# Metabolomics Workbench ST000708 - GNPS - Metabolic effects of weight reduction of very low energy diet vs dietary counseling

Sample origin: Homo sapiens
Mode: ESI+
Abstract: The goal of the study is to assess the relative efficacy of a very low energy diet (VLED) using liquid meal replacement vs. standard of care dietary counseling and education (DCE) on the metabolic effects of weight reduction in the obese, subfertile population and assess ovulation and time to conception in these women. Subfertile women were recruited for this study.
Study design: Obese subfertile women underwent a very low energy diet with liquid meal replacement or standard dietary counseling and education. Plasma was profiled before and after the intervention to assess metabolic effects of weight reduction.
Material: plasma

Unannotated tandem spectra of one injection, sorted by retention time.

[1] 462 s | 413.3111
mz, I %
413.3119, 100
404.3001, 41
162.9501, 32
264.2748, 23
118.9193, 21
267.1738, 12
378.3114, 11
301.1330, 10
184.0764, 8
301.1440, 7
404.3151, 6
234.1775, 3

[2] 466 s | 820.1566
mz, I %
820.1538, 100
612.6087, 3
790.6324, 3
790.6038, 2
762.6392, 2
184.0728, 2
760.5997, 2
817.5470, 2
586.6009, 2
613.6143, 2
630.6240, 1
631.6227, 1
605.6204, 1
790.1147, 1
604.6251, 1
587.6071, 1
817.5187, 1
790.6719, 1
760.6292, 1
604.6148, 1
505.3575, 1
185.0716, 1
791.1061, 1
587.5797, 1
777.5917, 1
762.5865, 1
761.6126, 1
365.3821, 1
346.0128, 1
604.6495, 1
586.6203, 1

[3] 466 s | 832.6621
mz, I %
832.6603, 100
612.6105, 5
670.6319, 5
630.6147, 4
803.1683, 4
774.6359, 3
630.6495, 2
803.1235, 2
691.6104, 2
517.8591, 2
803.0979, 2
184.0736, 2
774.6131, 2
773.4940, 2
773.5253, 2
691.6475, 1
264.2635, 1
670.6575, 1
803.6391, 1
774.6603, 1
652.6053, 1

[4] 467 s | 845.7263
mz, I %
787.6675, 100
845.7156, 29
184.0735, 22
786.5418, 3
769.6518, 1

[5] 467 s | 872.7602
mz, I %
872.7549, 100
814.6911, 58
184.0730, 12
801.6850, 3
86.0965, 3
813.5739, 2
198.0848, 2
813.5988, 2
814.6074, 1
801.7125, 1
689.5920, 1
813.6709, 1
813.7040, 1

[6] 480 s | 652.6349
mz, I %
652.6264, 100
617.5436, 26
355.3191, 25
381.3035, 18
337.2723, 18
547.4699, 15
355.2834, 10
407.3087, 9
353.2688, 8
634.6644, 6
59.0628, 6
409.3421, 5
311.2972, 5
616.6067, 5
634.6332, 5
634.5997, 4
463.3817, 4
519.4495, 4
355.3505, 4
635.5635, 3
575.5058, 3
491.3903, 3
435.3415, 2
379.2771, 2
491.4388, 2
463.3727, 2
650.5099, 2
354.3062, 2
297.3019, 2
381.2820, 1
250.2480, 1
635.5262, 1
617.6024, 1
263.2262, 1
263.2576, 1
245.2231, 1

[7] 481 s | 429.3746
mz, I %
429.3772, 100
165.0904, 25
383.3378, 12
401.3445, 6
191.1084, 4
163.1188, 4
159.1150, 4
145.1022, 3
177.0880, 3
205.1201, 3
414.3484, 3
317.2447, 2
200.1154, 2
160.0860, 2
177.0996, 1
175.1080, 1
57.0731, 1
163.1097, 1
149.0963, 1
71.0857, 1

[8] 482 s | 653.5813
mz, I %
355.2841, 100
356.2785, 55
408.3208, 54
356.2971, 27
635.6176, 24
548.4728, 23
380.2888, 19
548.4943, 11
107.0855, 5
59.0696, 4

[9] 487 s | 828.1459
mz, I %
828.1570, 100
184.0731, 98
810.7078, 8
185.0773, 7
810.6672, 5
618.6157, 5
648.6294, 4
619.6294, 3
798.6110, 3
798.6334, 3
769.6057, 3
644.6326, 3
124.9994, 2
826.0067, 2
769.4843, 2
809.6551, 2
600.6132, 2
768.5841, 2
640.6069, 2
823.6613, 1
86.0961, 1
600.5938, 1
264.2652, 1
826.0793, 1
824.6804, 1
769.4628, 1
769.5294, 1

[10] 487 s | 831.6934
mz, I %
831.6987, 100
669.6612, 31
184.0736, 11
651.6481, 11
668.6512, 5
824.6686, 2
650.6537, 1
813.7026, 1
185.0800, 1
265.2724, 1
300.2872, 1
283.2827, 1
301.2973, 1
825.7128, 1
633.6253, 1
779.6120, 1
633.6561, 1

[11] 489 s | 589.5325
mz, I %
589.5350, 100
59.0633, 43

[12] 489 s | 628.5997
mz, I %
628.6009, 100
264.2680, 18
262.2511, 12
411.3451, 9
593.5372, 8
610.5958, 7
383.3167, 6
282.2792, 4
467.4118, 4
439.3759, 3
340.2848, 3
611.5396, 2
598.6277, 2
439.3991, 2
252.2632, 2
341.2985, 2
411.3734, 1
280.2576, 1
328.2968, 1
250.2581, 1
611.5657, 1
341.2756, 1
266.2883, 1
467.4504, 1
355.3001, 1
329.2798, 1
327.2825, 1
280.2770, 1
250.2384, 1

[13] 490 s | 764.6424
mz, I %
579.5369, 100
491.3728, 27
184.0727, 17
467.3716, 13
575.5134, 11
747.6217, 8
465.3686, 7
282.2784, 7
575.4907, 5
185.0719, 4
640.6304, 4
385.2711, 4
493.3554, 3
705.5009, 3
581.5110, 3
102.1258, 2
186.0809, 2
663.6154, 2
493.3867, 2

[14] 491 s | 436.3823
mz, I %
419.3507, 100
149.0578, 49
107.0489, 45
167.0709, 23
391.2824, 18
149.0207, 12
121.0597, 5
167.0345, 3
401.2952, 2
419.3904, 2
57.0714, 2
85.0994, 2

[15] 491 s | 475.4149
mz, I %
419.3530, 100
149.0589, 70
475.4181, 63
107.0497, 45
167.0698, 24
163.1115, 16
205.1225, 5
121.0654, 5
147.0781, 4
419.3952, 2
85.1059, 2
307.1218, 2
71.0870, 2
57.0711, 1
363.1694, 1

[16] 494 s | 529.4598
mz, I %
529.4644, 100
259.1696, 16
221.1206, 16
165.0536, 10
219.1761, 9
473.3945, 8
235.1695, 6
147.0434, 6
487.4393, 5
203.1035, 4
473.4074, 3
277.1839, 3
149.0545, 1
233.1958, 1
487.4702, 1
119.0445, 1
57.0785, 1
203.1165, 1

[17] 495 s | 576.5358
mz, I %
576.5317, 100
559.3855, 21
447.2501, 10
559.3659, 7
277.2047, 6
177.1275, 4
559.5505, 4
89.0590, 4
277.2219, 2
102.1381, 2
133.0786, 2
57.0712, 1
159.1238, 1
133.0928, 1

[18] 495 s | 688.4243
mz, I %
688.4239, 100
415.3551, 83
341.3032, 48
272.0605, 29
151.0799, 18
653.5704, 15
432.0889, 12
387.3123, 11
254.2867, 9
209.0198, 8
205.1202, 8
177.0852, 8
177.1002, 8
431.0729, 6
157.0952, 4

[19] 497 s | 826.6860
mz, I %
815.6997, 100
184.0723, 75
778.6128, 20
767.6042, 13
816.7053, 11
654.6201, 9
816.6744, 6
654.5906, 5
778.5721, 5
643.6208, 4
614.6163, 3

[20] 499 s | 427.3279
mz, I %
427.3276, 100
418.3217, 22
162.9452, 12
264.2671, 10
185.1160, 5
222.0228, 4
295.2051, 2
406.3168, 2
136.9306, 2
418.3592, 1
410.2934, 1
118.9198, 1
297.2452, 1
410.3828, 1
101.0590, 1
165.0925, 1
315.2543, 1
240.0211, 1
308.2116, 1
286.6868, 1
368.1868, 1
104.1112, 1
86.0934, 1
121.1020, 1
410.4141, 1
410.2620, 1
81.0680, 1
184.0771, 1
412.3344, 1

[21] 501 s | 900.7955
mz, I %
900.7857, 100
841.6088, 16
829.7151, 4
717.6049, 2
837.6932, 2
86.0979, 2
198.0901, 2
184.0720, 2
840.7070, 2
717.6300, 1
897.7745, 1
695.6481, 1
840.6815, 1
781.6037, 1
629.4887, 1
839.6989, 1
897.8956, 1
756.5828, 1

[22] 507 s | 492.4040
mz, I %
102.1275, 100
492.4102, 58
475.2997, 41
363.1659, 26
419.2335, 21
307.1111, 12
251.0486, 10
363.1961, 8
419.3526, 7
391.2908, 7
363.1817, 6
251.0625, 4
279.1626, 4
475.4083, 4
217.1557, 2
307.1415, 2
475.4412, 2
107.0488, 2
149.0284, 2
167.0350, 1

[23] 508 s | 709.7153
mz, I %
709.7213, 100
88.1123, 19
604.6009, 11
622.6263, 7
264.2711, 3
622.6001, 2
586.5908, 1
236.2242, 1
586.5712, 1
707.4272, 1
664.4556, 1
632.6080, 1
282.2687, 1
59.0675, 1
327.2351, 1
670.6244, 1
266.2841, 1

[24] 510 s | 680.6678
mz, I %
575.5042, 100
407.3145, 91
383.3170, 61
680.6705, 26
409.3332, 13
663.4489, 12
381.3032, 10
435.3525, 6
607.4019, 5
263.2385, 5
495.2677, 3
369.3521, 3
663.4788, 3
547.4978, 2
645.5696, 2
379.2772, 2
245.2240, 2
547.4671, 2
663.5571, 2
59.0638, 2
239.2374, 2
603.5369, 2
551.3376, 1
678.4256, 1

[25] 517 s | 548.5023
mz, I %
475.4131, 100
548.4963, 73
419.3510, 62
149.0585, 33
167.0702, 18
107.0472, 13
531.4697, 10
163.1160, 8
313.2316, 6
531.3540, 3
531.5060, 2
219.1678, 2
518.3794, 2
57.0733, 2
205.1171, 2
531.4895, 1
219.1849, 1
273.1613, 1

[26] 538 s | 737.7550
mz, I %
737.7469, 100
702.5724, 65
432.2779, 17
88.1125, 17
720.5392, 16
632.6376, 14
579.5553, 8
720.5074, 8
437.3581, 7
720.5900, 5
178.9951, 4
660.6946, 4
650.6365, 4
439.3776, 4
684.5734, 4
684.6030, 3
431.2894, 3
179.0037, 3
264.2682, 3
440.3589, 3
347.2673, 2
713.5702, 2
677.5253, 2
632.6626, 2
579.5361, 2
461.3588, 2
180.0090, 2
180.0232, 1
604.5519, 1
552.4980, 1
59.0608, 1

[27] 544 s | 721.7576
mz, I %
721.7538, 100
580.5540, 53
451.2195, 48
634.6672, 46
370.3536, 46
622.6578, 39
580.5257, 39
88.1106, 28
686.5946, 20
369.3574, 16
424.3878, 16
686.6625, 15
674.6448, 15
686.5386, 12
601.7779, 11
686.6185, 11
339.2869, 11
184.0751, 10
606.5603, 9
184.0682, 7
161.1239, 5
369.3374, 4
59.0690, 4
88.1211, 4
451.2449, 4
538.4561, 3
59.0587, 3
448.3361, 2

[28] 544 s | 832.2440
mz, I %
832.2441, 100
355.0707, 22
281.0519, 6
221.0820, 4
773.5062, 3
184.0716, 3
503.1060, 2
341.0219, 2
266.9991, 2
649.5256, 2
772.6232, 2
429.0841, 2
295.1057, 1
147.0645, 1
415.0298, 1
207.0252, 1
649.4930, 1
577.1276, 1
429.1047, 1
341.0092, 1
400.9865, 1
778.6512, 1
326.9679, 1
687.6763, 1

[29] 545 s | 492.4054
mz, I %
102.1275, 100
492.4086, 43
475.3056, 34
363.1753, 25
307.1025, 11
419.2284, 9
251.0430, 7
307.1187, 4
149.0228, 3
363.1958, 3
419.2491, 2
60.0821, 2

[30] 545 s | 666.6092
mz, I %
666.6075, 100
648.6595, 86
265.2726, 12
264.2706, 7
630.6523, 4
630.6301, 3
266.2765, 2
279.2903, 2
368.3857, 2
298.3145, 2
646.6462, 2
283.2838, 1
284.2840, 1
647.6582, 1
282.2778, 1
278.2761, 1
316.3248, 1
253.2693, 1
252.2657, 1
618.6513, 1

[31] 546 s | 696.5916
mz, I %
696.5989, 100
369.3514, 55
581.5415, 17
678.6722, 8
293.2109, 5
679.5663, 5
423.3436, 5
311.2302, 4
591.5283, 4
581.5765, 3
537.4843, 3
661.6209, 2
311.2137, 2
409.3277, 2
579.5377, 2
563.4945, 2
135.1178, 2
495.4459, 2
243.2149, 2
264.2710, 2
147.1158, 2
495.4968, 1
397.3217, 1
259.2432, 1
647.5927, 1
215.1746, 1
467.3968, 1
439.3836, 1
161.1273, 1
437.3696, 1
397.3525, 1
149.1332, 1
243.1991, 1
287.2740, 1
661.5953, 1
313.2650, 1

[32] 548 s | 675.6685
mz, I %
640.6307, 100
360.3525, 20
675.6652, 14
658.6419, 2

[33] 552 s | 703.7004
mz, I %
703.6953, 100
184.0726, 19
615.4795, 7
685.5579, 7
686.5808, 3
343.2611, 2
335.2151, 2
685.5183, 2
614.4615, 1
247.1268, 1
335.2428, 1
685.7041, 1
317.1995, 1
195.0977, 1
161.1493, 1
344.2573, 1
685.6755, 1
701.4141, 1
701.4553, 1
640.6325, 1

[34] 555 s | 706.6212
mz, I %
369.3522, 100
706.6130, 64
671.5734, 44
671.6111, 15
654.6070, 13
184.0728, 10
360.3466, 9
303.2281, 5
367.3396, 5
360.3542, 5
203.1727, 4
277.2477, 4
486.4175, 3
215.1855, 3
370.2525, 2
147.1130, 2
259.2445, 2
233.2294, 2
135.1138, 1
370.3517, 1

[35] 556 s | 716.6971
mz, I %
716.6949, 100
59.0631, 21
575.4922, 4
434.3445, 4
609.2667, 2
714.3187, 1
578.5493, 1
88.1157, 1

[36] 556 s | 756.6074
mz, I %
756.6091, 100
696.5867, 35
337.2411, 20
184.0722, 2
416.3078, 1
636.5423, 1
397.2833, 1
696.6505, 1
397.3061, 1
754.2018, 1
355.2542, 1

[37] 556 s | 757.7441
mz, I %
757.7487, 100
697.5924, 65
338.2488, 24
100.1123, 22
337.2445, 18
696.5916, 9
398.3009, 3
184.0686, 2
697.5280, 2
696.6261, 2
338.2220, 1
338.2772, 1
184.0812, 1
715.6282, 1

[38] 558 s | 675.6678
mz, I %
640.6301, 100
360.3527, 15
675.6683, 11
658.6431, 2

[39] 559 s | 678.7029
mz, I %
660.6657, 100
643.6398, 34
264.2684, 26
642.6483, 9
292.3008, 5
282.2816, 4
630.6583, 3
361.3507, 2
362.3589, 2
252.2685, 2
641.6313, 2

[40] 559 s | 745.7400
mz, I %
467.4154, 100
184.0760, 89
604.5283, 65
545.4750, 52
88.1142, 51
703.5702, 37
517.4314, 37
545.4536, 33
489.4088, 31
727.6566, 23
687.5579, 20
727.6090, 15
687.5897, 15
604.5583, 14
601.5117, 14
573.5219, 13
243.2161, 13
506.3153, 13
261.2437, 9
59.0616, 9
